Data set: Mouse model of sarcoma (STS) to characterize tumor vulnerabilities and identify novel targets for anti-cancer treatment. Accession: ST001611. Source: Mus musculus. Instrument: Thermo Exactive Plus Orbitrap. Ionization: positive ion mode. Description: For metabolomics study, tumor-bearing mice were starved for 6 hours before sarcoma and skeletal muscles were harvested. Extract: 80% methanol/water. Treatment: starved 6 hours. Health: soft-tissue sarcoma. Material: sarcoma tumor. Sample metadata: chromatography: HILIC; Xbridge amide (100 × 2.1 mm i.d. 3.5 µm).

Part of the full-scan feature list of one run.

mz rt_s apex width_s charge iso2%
156.084 526 3.8e4 20 - -
176.023 526 3.5e4 20 - -
156.072 526 3.2e4 15 - -
203.007 526 3.0e4 21 - -
178.036 526 2.9e4 24 - -
202.057 526 2.8e4 21 - -
114.055 526 2.7e4 23 - -
118.091 526 2.7e4 20 - -
279.160 526 2.7e4 24 - -
147.064 526 2.5e4 21 - -
262.907 526 2.4e4 9 - -
118.083 526 2.4e4 7 - -
132.084 526 2.3e4 12 - -
128.071 528 3.4e5 12 1 -
136.062 528 1.8e5 17 - -
101.009 528 1.2e5 27 - -
100.024 528 1.1e5 23 1 16
212.140 528 7.6e4 13 - -
97.991 528 6.4e4 32 - -
100.076 528 6.1e4 23 - -
175.119 528 6.0e4 12 - -
243.176 528 5.7e4 12 2 -
128.954 528 5.6e4 16 - -
195.122 528 4.7e4 26 - -
155.975 528 4.4e4 20 - -
195.969 528 3.9e4 23 - -
112.051 528 3.8e4 25 - -
154.045 528 3.5e4 23 - -
161.030 528 2.9e4 24 - -
158.081 528 2.7e4 21 - -
74.071 528 2.6e4 24 - -
221.021 528 2.6e4 26 - -
151.097 528 2.6e4 23 - -
144.982 528 2.3e4 9 - -
180.979 528 2.3e4 25 - -
89.107 528 2.2e4 12 - -
246.156 529 3.2e5 7 - -
160.046 529 1.5e5 20 1 16
72.081 529 1.3e5 16 - -
232.125 529 1.1e5 7 - -
106.086 529 8.1e4 7 - -
104.992 529 6.9e4 24 - -
141.051 529 3.2e4 21 - -
183.062 529 3.1e4 25 - -
102.055 529 3.1e4 25 - -
262.176 529 3.1e4 7 - -
177.007 529 2.8e4 24 - -
336.130 529 2.4e4 6 - -
272.172 529 2.3e4 6 - -
173.985 529 2.3e4 16 - -
111.067 529 2.3e4 20 - -
116.986 531 3.2e5 24 - -
194.033 531 1.9e5 10 - -
180.904 531 3.0e4 7 - -
118.035 531 2.8e4 16 - -
392.288 531 2.3e4 24 - -
170.033 532 2.1e5 7 - -
144.928 532 1.2e5 6 - -
120.102 532 5.4e4 17 - -
222.030 533 2.2e5 5 1 -
78.956 533 2.1e5 5 - -
158.041 533 1.6e5 5 - -
196.878 533 1.4e5 5 - -
279.086 533 1.2e5 6 - -
298.993 533 1.0e5 9 - -
387.011 533 1.0e5 5 - -
179.982 533 9.1e4 6 - -
233.079 533 5.3e4 6 - -
152.022 533 4.2e4 8 - -
154.942 533 3.3e4 25 - -
306.243 533 2.7e4 24 - -
232.842 535 4.1e5 5 - -
162.900 535 2.9e5 7 - -
316.786 535 2.6e5 5 - -
176.865 535 2.4e5 20 - -
317.042 535 2.1e5 5 - -
276.832 535 1.7e5 5 - -
296.067 535 1.6e5 8 - -
370.754 535 1.4e5 5 - -
207.989 535 1.4e5 6 - -
314.845 535 1.4e5 4 - -
252.919 535 1.3e5 6 - -
217.939 535 1.3e5 6 - -
236.941 535 1.3e5 6 - -
306.775 535 1.3e5 5 - -
176.894 535 1.2e5 6 - -
252.806 535 1.1e5 6 - -
376.789 535 1.1e5 6 - -
232.074 535 1.0e5 4 - -
259.985 535 7.7e4 8 - -
424.967 535 6.7e4 5 - -
336.914 535 6.3e4 6 - -
196.953 535 5.9e4 5 - -
356.855 536 3.1e5 17 - -
176.884 536 3.1e5 7 - -
454.833 536 2.5e5 17 - -
98.923 536 2.0e5 22 - -
310.829 536 1.6e5 19 - -
350.896 536 1.5e5 5 - -
255.894 536 1.5e5 21 - -
376.807 536 1.3e5 7 - -
334.919 536 1.2e5 21 - -
358.854 536 1.0e5 17 - -
456.831 536 9.2e4 16 - -
219.947 536 8.5e4 7 - -
94.926 536 8.4e4 16 - -
350.783 536 6.8e4 10 - -
572.742 536 6.6e4 5 - -
196.944 536 5.6e4 5 - -
176.902 536 5.2e4 13 - -
357.963 536 4.9e4 20 - -
201.934 536 4.3e4 5 - -
312.828 536 4.2e4 17 - -
176.867 537 3.1e5 19 - -
136.931 537 1.8e5 12 - -
348.785 537 1.7e5 17 - -
508.782 537 6.3e4 10 - -
300.947 537 4.8e4 8 - -
282.863 538 6.8e4 7 - -
716.749 539 4.8e5 8 1 24
768.735 539 4.7e5 8 - -
416.856 539 4.1e5 10 - -
866.713 539 3.9e5 8 1 17
696.781 539 3.7e5 8 1 33
646.793 539 2.9e5 7 - -
564.815 539 2.1e5 8 - -
571.786 539 2.0e5 10 - -
446.762 539 1.9e5 15 - -
597.805 539 1.8e5 8 - -
722.728 539 1.8e5 14 - -
846.741 539 1.8e5 9 - -
710.826 539 1.7e5 10 - -
598.804 539 1.6e5 8 1 -
380.840 539 1.6e5 9 - -
490.884 539 1.5e5 14 - -
735.717 539 1.5e5 13 - -
637.740 539 1.5e5 12 - -
813.727 539 1.4e5 8 - -
652.745 539 1.4e5 12 - -
668.262 539 1.4e5 9 1 -
138.933 539 1.3e5 9 - -
74.084 539 1.3e5 5 - -
766.238 539 1.2e5 9 - -
717.250 539 1.2e5 9 - -
639.737 539 1.1e5 10 - -
554.768 539 1.1e5 5 - -
750.762 539 1.1e5 9 - -
702.736 539 1.1e5 9 - -
448.760 539 1.1e5 14 - -
784.706 539 1.0e5 12 - -
884.680 539 1.0e5 9 - -
883.681 539 9.7e4 8 - -
833.694 539 9.6e4 12 - -
566.814 539 9.5e4 9 - -
808.671 539 9.4e4 7 - -
572.883 539 8.8e4 10 - -
248.933 539 8.1e4 8 - -
892.734 539 7.8e4 6 - -
470.864 539 7.8e4 15 - -
807.673 539 7.6e4 9 - -
80.755 539 7.0e4 6 - -
320.917 539 4.5e4 13 - -
458.790 539 4.2e4 7 - -
737.217 539 4.1e4 14 - -
690.720 539 3.1e4 15 - -
684.787 540 4.2e5 8 - -
617.772 540 4.0e5 9 - -
826.777 540 3.9e5 8 1 -
388.861 540 3.7e5 14 - -
376.929 540 3.7e5 16 1 42
695.781 540 3.6e5 7 - -
669.764 540 3.3e5 10 - -
474.803 540 3.2e5 13 - -
708.829 540 3.2e5 8 - -
83.222 540 3.0e5 10 - -
650.787 540 2.6e5 10 - -
814.727 540 2.6e5 8 - -
715.749 540 2.6e5 9 2 -
378.843 540 2.1e5 8 - -
182.889 540 2.1e5 15 - -
588.811 540 2.0e5 10 - -
222.900 540 2.0e5 13 - -
710.788 540 2.0e5 8 - -
686.788 540 2.0e5 9 - -
490.834 540 1.9e5 12 - -
748.764 540 1.9e5 10 - -
785.705 540 1.9e5 9 - -
794.756 540 1.7e5 6 1 -
737.714 540 1.6e5 10 1 -
662.792 540 1.6e5 8 - -
390.859 540 1.5e5 15 - -
236.906 540 1.5e5 12 - -
604.760 540 1.4e5 9 - -
712.785 540 1.4e5 8 - -
236.903 540 1.4e5 13 - -
618.276 540 1.3e5 6 - -
696.283 540 1.3e5 5 - -
808.764 540 1.3e5 8 - -
652.786 540 1.3e5 7 - -
815.226 540 1.2e5 9 1 -
456.792 540 1.1e5 15 - -
184.886 540 1.1e5 14 - -
810.762 540 1.1e5 5 - -
506.783 540 1.0e5 14 - -
667.263 540 1.0e5 7 - -
554.809 540 1.0e5 12 - -
848.699 540 1.0e5 7 - -
394.905 540 1.0e5 17 - -
880.741 540 9.5e4 6 - -
808.805 540 8.7e4 8 - -
793.758 540 8.7e4 6 - -
843.747 540 8.3e4 7 - -
83.722 540 8.3e4 9 - -
686.838 540 7.9e4 9 - -
842.745 540 7.2e4 6 - -
322.875 540 7.2e4 8 - -
569.285 540 7.1e4 6 - -
132.211 540 7.0e4 6 - -
210.863 540 6.9e4 9 - -
224.821 540 4.5e4 17 - -
317.869 540 4.4e4 9 - -
156.705 540 4.1e4 5 - -
107.717 540 4.0e4 6 - -
74.306 540 3.7e4 6 - -
618.772 542 3.8e5 9 1 -
376.825 542 3.1e5 14 - -
294.880 542 3.0e5 15 - -
706.695 542 2.9e5 15 1 60
647.792 542 2.4e5 6 1 -
687.728 542 2.3e5 13 1 -
745.770 542 2.1e5 7 1 -
552.810 542 2.1e5 13 - -
736.716 542 2.0e5 12 - -
806.806 542 1.8e5 7 - -
610.719 542 1.7e5 16 - -
744.770 542 1.5e5 6 - -
334.914 542 1.5e5 9 - -
418.854 542 1.4e5 8 - -
697.282 542 1.2e5 7 - -
140.943 542 1.2e5 9 - -
848.738 542 1.1e5 6 - -
654.743 542 1.0e5 14 - -
782.765 542 6.4e4 7 - -
534.825 542 6.2e4 13 - -
219.893 542 6.1e4 10 - -
639.240 542 4.2e4 7 - -
476.819 542 3.7e4 7 - -
368.862 542 3.3e4 8 - -
804.673 543 3.9e5 13 1 75
138.920 543 3.2e5 21 - -
572.781 543 2.4e5 12 - -
638.739 543 2.3e5 12 - -
408.806 543 2.1e5 14 - -
589.751 543 1.8e5 14 1 -
786.702 543 1.6e5 12 1 -
358.814 543 1.6e5 16 - -
124.923 543 1.5e5 14 - -
670.735 543 1.5e5 15 - -
588.752 543 1.5e5 9 - -
136.950 543 1.4e5 15 - -
619.273 543 1.2e5 7 - -
750.722 543 1.2e5 8 - -
752.720 543 1.1e5 8 - -
136.927 543 1.1e5 9 - -
172.907 543 1.0e5 15 - -
588.861 543 9.0e4 13 - -
518.830 543 9.0e4 8 - -
770.712 543 8.4e4 7 - -
544.739 543 8.3e4 14 - -
539.764 543 8.0e4 8 - -
836.692 543 7.8e4 7 - -
136.918 543 7.7e4 10 - -
234.876 543 7.6e4 9 - -
614.849 543 7.5e4 9 - -
756.682 543 7.5e4 13 - -
540.763 543 7.3e4 13 - -
290.867 543 6.7e4 16 - -
346.910 543 6.7e4 7 - -
150.956 543 2.8e4 14 - -
392.907 544 4.0e5 16 - -
624.750 544 2.5e5 15 - -
815.725 544 2.2e5 9 - -
526.774 544 2.0e5 17 - -
280.866 544 1.8e5 12 - -
77.927 544 1.7e5 15 - -
686.728 544 1.7e5 12 - -
834.693 544 1.6e5 9 - -
572.761 544 1.6e5 13 - -
768.712 544 1.3e5 7 - -
474.907 544 1.3e5 15 - -
179.877 544 1.3e5 20 - -
136.924 544 1.1e5 15 - -
528.772 544 1.1e5 19 - -
718.249 544 8.4e4 9 - -
534.806 544 8.2e4 15 - -
166.951 544 7.8e4 13 - -
222.824 544 7.5e4 19 - -
850.696 544 7.4e4 9 - -
765.238 544 6.7e4 6 - -
234.888 544 6.2e4 8 - -
556.766 544 6.0e4 13 - -
176.884 545 3.0e5 11 - -
632.781 545 2.0e5 15 - -
375.831 545 1.3e5 15 - -
138.933 545 9.9e4 13 - -
176.863 545 8.9e4 17 - -
583.280 545 5.4e4 20 - -
760.770 545 4.8e4 10 - -
335.878 545 4.5e4 13 - -
476.905 545 4.4e4 10 - -
630.782 546 3.1e5 17 - -
430.795 546 2.3e5 19 - -
293.886 546 1.3e5 16 - -
276.868 546 1.3e5 19 - -
178.865 546 8.5e4 16 - -
336.853 546 8.3e4 12 - -
410.804 546 7.0e4 14 - -
334.815 546 6.4e4 9 - -
612.715 546 5.0e4 7 - -
634.783 546 5.0e4 7 - -
472.786 547 5.0e5 19 - -
294.930 547 4.8e5 22 1 17
428.796 547 4.8e5 19 - -
374.810 547 3.2e5 19 - -
570.763 547 3.0e5 17 - -
608.720 547 2.8e5 16 1 -
474.784 547 2.2e5 19 - -
532.807 547 1.6e5 17 - -
136.994 547 5.8e4 16 - -
140.918 547 5.2e4 13 - -
393.911 547 4.4e4 17 - -
432.793 547 4.3e4 10 - -
560.729 547 3.7e4 9 - -
476.781 547 2.9e4 9 - -
250.808 549 3.7e5 13 - -
412.765 549 3.7e5 9 - -
214.850 549 3.7e5 21 - -
276.851 549 2.9e5 19 - -
668.738 549 2.1e5 6 - -
510.742 549 1.8e5 15 - -
350.896 549 1.7e5 12 - -
414.763 549 1.5e5 12 - -
474.765 549 1.3e5 9 - -
572.742 549 1.0e5 8 - -
98.926 549 8.4e4 11 - -
112.896 549 7.4e4 21 - -
566.709 549 6.8e4 6 - -
658.704 549 6.6e4 7 - -
336.949 549 6.4e4 8 - -
476.764 549 6.0e4 6 - -
634.762 549 5.4e4 7 - -
534.787 549 5.3e4 6 - -
568.707 549 5.1e4 6 - -
574.741 549 5.0e4 8 - -
201.934 549 4.8e4 11 - -
672.717 549 4.0e4 7 - -
269.945 549 4.0e4 7 - -
664.685 549 3.9e4 5 - -
278.952 550 4.7e5 20 1 33
176.869 550 3.5e5 6 - -
632.760 550 1.2e5 10 - -
252.806 550 1.0e5 9 - -
512.741 550 9.2e4 12 - -
336.914 550 7.3e4 8 - -
179.982 550 5.2e4 11 - -
432.840 550 4.5e4 8 - -
550.678 550 4.5e4 6 - -
388.720 550 4.5e4 6 - -
238.940 550 4.3e4 7 - -
374.904 550 4.2e4 7 - -
233.987 550 3.6e4 11 - -
404.751 550 3.3e4 9 - -
232.842 551 4.1e5 8 - -
316.786 551 2.7e5 8 - -
276.832 551 2.1e5 8 - -
252.919 551 1.7e5 10 - -
370.754 551 1.5e5 7 - -
376.788 551 1.3e5 6 - -
306.775 551 1.2e5 7 - -
232.074 551 1.1e5 10 - -
372.752 551 5.9e4 6 - -
476.745 551 5.4e4 6 - -
246.005 551 5.3e4 6 - -
274.105 551 4.9e4 6 - -
318.888 551 4.5e4 10 - -
424.967 551 4.5e4 7 - -
378.786 551 4.4e4 6 - -
82.998 551 4.2e4 8 - -
416.742 551 4.0e4 6 - -
574.721 551 3.8e4 6 - -
308.773 551 3.4e4 8 - -
244.911 551 2.8e4 9 - -
462.923 551 2.4e4 6 - -
231.989 552 2.5e5 24 - -
236.941 552 1.3e5 8 - -
234.840 552 1.3e5 8 - -
207.989 552 1.2e5 8 - -
294.062 552 8.7e4 5 - -
414.745 552 8.4e4 7 - -
236.888 552 8.1e4 7 - -
